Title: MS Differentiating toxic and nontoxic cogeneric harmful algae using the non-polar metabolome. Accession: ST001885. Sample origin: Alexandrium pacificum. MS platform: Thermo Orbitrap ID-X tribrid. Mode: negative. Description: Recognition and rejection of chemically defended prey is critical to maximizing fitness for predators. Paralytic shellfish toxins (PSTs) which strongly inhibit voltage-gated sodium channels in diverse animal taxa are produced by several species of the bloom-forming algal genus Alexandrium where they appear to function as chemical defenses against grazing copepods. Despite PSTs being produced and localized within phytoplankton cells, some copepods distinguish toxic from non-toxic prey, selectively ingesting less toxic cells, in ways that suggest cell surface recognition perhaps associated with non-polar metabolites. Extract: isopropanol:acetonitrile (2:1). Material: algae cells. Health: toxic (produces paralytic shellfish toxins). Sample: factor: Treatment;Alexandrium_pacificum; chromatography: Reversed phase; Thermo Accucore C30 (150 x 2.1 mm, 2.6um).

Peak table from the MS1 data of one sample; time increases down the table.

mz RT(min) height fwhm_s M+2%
845.542 3.71 3.5e5 4 -
311.296 3.71 2.1e5 4 -
513.465 3.71 1.5e5 5 -
723.542 3.71 1.5e5 3 -
664.516 3.71 1.4e5 6 -
693.495 3.71 1.2e5 6 -
1126.659 3.71 1.1e5 2 -
473.005 3.71 1.1e5 8 -
435.385 3.71 1.0e5 3 -
686.477 3.72 6.3e5 4 -
686.500 3.72 5.9e5 4 -
749.515 3.72 2.4e5 4 -
525.465 3.72 2.3e5 4 -
616.461 3.72 1.7e5 4 -
608.246 3.72 1.7e5 3 -
695.631 3.72 1.6e5 6 -
259.002 3.72 1.6e5 16 -
173.436 3.72 1.5e5 8 -
1279.811 3.72 1.4e5 2 -
579.499 3.72 1.1e5 8 -
1239.652 3.73 4.2e5 4 27
695.526 3.73 2.7e5 4 -
800.478 3.73 1.5e5 4 -
156.981 3.73 1.3e5 8 -
1031.560 3.73 1.1e5 6 -
821.531 3.73 1.1e5 3 -
1024.566 3.73 1.1e5 2 -
833.554 3.74 3.3e5 4 -
715.500 3.74 2.2e5 4 -
842.579 3.74 1.4e5 7 -
1161.636 3.74 1.3e5 4 -
816.519 3.74 1.1e5 5 -
710.529 3.74 1.1e5 6 -
947.531 3.74 1.1e5 3 -
789.516 3.74 5.1e5 5 18
693.471 3.74 3.1e5 4 -
1139.620 3.74 1.6e5 4 -
802.494 3.74 1.4e5 3 -
649.577 3.74 1.1e5 11 -
756.503 3.75 1.1e5 2 -
688.516 3.76 7.2e5 4 -
967.508 3.76 7.0e5 4 23
635.453 3.76 6.3e5 3 -
820.530 3.76 5.6e5 6 -
647.537 3.76 4.7e5 5 -
794.488 3.76 3.2e5 2 -
507.443 3.76 1.8e5 5 -
670.482 3.76 1.7e5 3 -
373.010 3.76 1.6e5 4 -
906.632 3.76 1.3e5 4 -
698.468 3.77 5.4e5 2 -
779.499 3.77 4.9e5 3 -
748.498 3.77 4.7e5 3 -
765.516 3.77 4.3e5 4 15
776.545 3.77 4.0e5 4 -
820.521 3.77 2.9e5 3 -
607.567 3.77 2.9e5 3 -
709.526 3.77 2.4e5 6 -
757.574 3.77 2.3e5 7 -
875.562 3.77 2.2e5 3 -
859.667 3.77 2.1e5 4 -
649.468 3.77 2.1e5 3 -
634.505 3.77 1.8e5 3 -
1027.583 3.77 1.7e5 2 -
769.436 3.77 1.7e5 3 -
707.487 3.77 1.3e5 2 -
453.432 3.77 1.3e5 3 -
649.516 3.77 1.1e5 4 -
1165.637 3.77 1.1e5 3 -
710.558 3.77 1.1e5 3 -
655.458 3.78 5.1e5 3 -
647.433 3.78 2.1e5 2 -
707.510 3.78 1.5e5 3 -
821.554 3.78 1.1e5 3 -
803.564 3.79 2.6e5 5 -
1455.055 3.79 1.8e5 3 -
1897.245 3.79 1.4e5 4 75
802.561 3.82 3.5e5 9 -
784.569 3.82 1.8e5 5 -
837.652 3.82 1.2e5 4 -
851.623 3.82 1.1e5 5 -
834.567 3.84 6.2e5 6 33
1519.091 3.84 3.2e5 3 53
598.456 3.84 2.3e5 6 -
716.487 3.85 1.7e5 3 -
785.578 3.85 1.4e5 4 -
784.557 3.86 1.9e5 3 -
1544.161 3.86 1.8e5 3 53
820.514 3.86 1.5e5 5 -
1712.179 3.86 1.2e5 4 63
785.558 3.86 1.1e5 4 -
1607.172 3.86 5.2e5 7 57
784.574 3.87 2.0e5 4 -
597.452 3.88 6.2e5 6 -
846.529 3.88 3.1e5 6 -
746.543 3.88 1.7e5 10 -
623.467 3.88 1.7e5 8 -
788.590 3.88 1.5e5 4 -
730.503 3.88 1.1e5 4 -
870.610 3.89 5.6e5 4 19
972.627 3.89 5.4e5 4 20
899.605 3.89 2.3e5 4 -
586.482 3.89 2.2e5 2 -
551.470 3.89 2.1e5 3 -
776.517 3.89 1.6e5 5 -
717.474 3.89 1.0e5 3 -
727.516 3.89 1.0e5 2 -
1365.950 3.90 6.2e5 3 50
738.532 3.90 2.3e5 4 -
875.562 3.90 2.0e5 4 -
649.468 3.90 1.9e5 3 -
481.427 3.90 1.4e5 6 -
551.506 3.90 1.4e5 3 -
521.459 3.90 1.2e5 4 -
731.505 3.90 1.1e5 4 -
700.477 3.91 3.2e5 3 -
623.562 3.91 3.0e5 5 -
585.328 3.91 2.5e5 4 -
695.445 3.91 2.0e5 4 -
649.577 3.91 1.6e5 5 -
857.651 3.91 1.6e5 4 -
817.468 3.91 1.1e5 2 -
586.484 3.92 6.2e5 3 -
671.510 3.92 5.2e5 7 10
772.558 3.92 4.1e5 4 -
819.451 3.92 2.7e5 3 -
736.493 3.92 2.2e5 4 -
635.562 3.92 1.9e5 6 -
605.551 3.92 1.5e5 4 -
1276.938 3.92 1.4e5 3 -
609.521 3.92 1.4e5 4 -
622.460 3.93 3.3e5 4 -
684.449 3.93 1.8e5 4 -
1043.561 3.93 1.4e5 4 -
1615.128 3.93 1.3e5 4 62
624.457 3.93 1.2e5 4 -
1477.011 3.93 1.1e5 2 -
1013.514 3.94 6.5e5 5 26
679.526 3.94 2.8e5 8 -
807.519 3.94 2.2e5 4 -
1203.954 3.94 2.1e5 2 -
669.450 3.94 1.8e5 10 -
1403.024 3.94 1.1e5 2 -
929.525 3.94 1.1e5 3 -
1433.001 3.95 3.5e5 3 56
638.500 3.95 3.2e5 4 -
674.476 3.95 2.8e5 6 -
469.402 3.95 2.5e5 4 -
862.626 3.95 2.5e5 4 -
871.558 3.95 1.7e5 4 -
851.508 3.95 1.7e5 4 -
231.932 3.95 1.6e5 15 -
883.519 3.96 6.9e5 6 19
1632.070 3.96 4.7e5 3 69
915.457 3.96 1.8e5 4 -
1459.017 3.96 1.6e5 4 -
1129.914 3.96 1.1e5 3 -
996.657 3.97 3.2e5 4 33
1567.092 3.97 1.6e5 2 53
969.511 3.97 1.2e5 3 -
678.474 3.98 5.6e5 6 -
1040.901 3.98 4.0e5 4 26
745.541 3.98 3.6e5 4 -
635.537 3.98 2.2e5 6 -
632.438 3.98 6.8e5 5 -
772.513 3.98 3.7e5 6 -
1239.972 3.98 3.5e5 3 34
771.518 3.98 3.2e5 4 51
1107.318 3.98 1.6e5 4 -
951.507 3.98 1.4e5 3 -
651.484 3.98 1.2e5 5 -
710.465 3.98 1.1e5 4 -
861.683 3.98 1.1e5 5 -
981.487 3.98 1.0e5 4 -
967.508 3.99 6.0e5 5 18
1066.917 3.99 4.8e5 4 23
712.492 3.99 4.7e5 4 -
790.561 3.99 4.5e5 4 -
383.353 3.99 3.3e5 3 -
883.848 3.99 2.8e5 3 -
786.529 3.99 2.5e5 4 -
486.428 3.99 2.3e5 3 -
864.546 3.99 2.0e5 3 -
173.435 3.99 1.8e5 13 -
658.454 3.99 1.8e5 5 -
750.552 3.99 1.7e5 4 -
636.540 3.99 1.5e5 4 -
815.641 3.99 1.3e5 6 -
598.455 3.99 1.3e5 4 -
573.417 3.99 1.2e5 3 -
399.009 3.99 1.1e5 7 -
1170.938 3.99 1.1e5 3 -
717.495 4.00 7.2e5 4 -
909.580 4.00 7.1e5 4 19
1054.917 4.00 5.2e5 4 26
725.481 4.00 4.8e5 4 -
825.540 4.00 3.7e5 4 31
501.396 4.00 3.3e5 4 -
715.500 4.00 3.1e5 5 -
1106.918 4.00 1.7e5 4 -
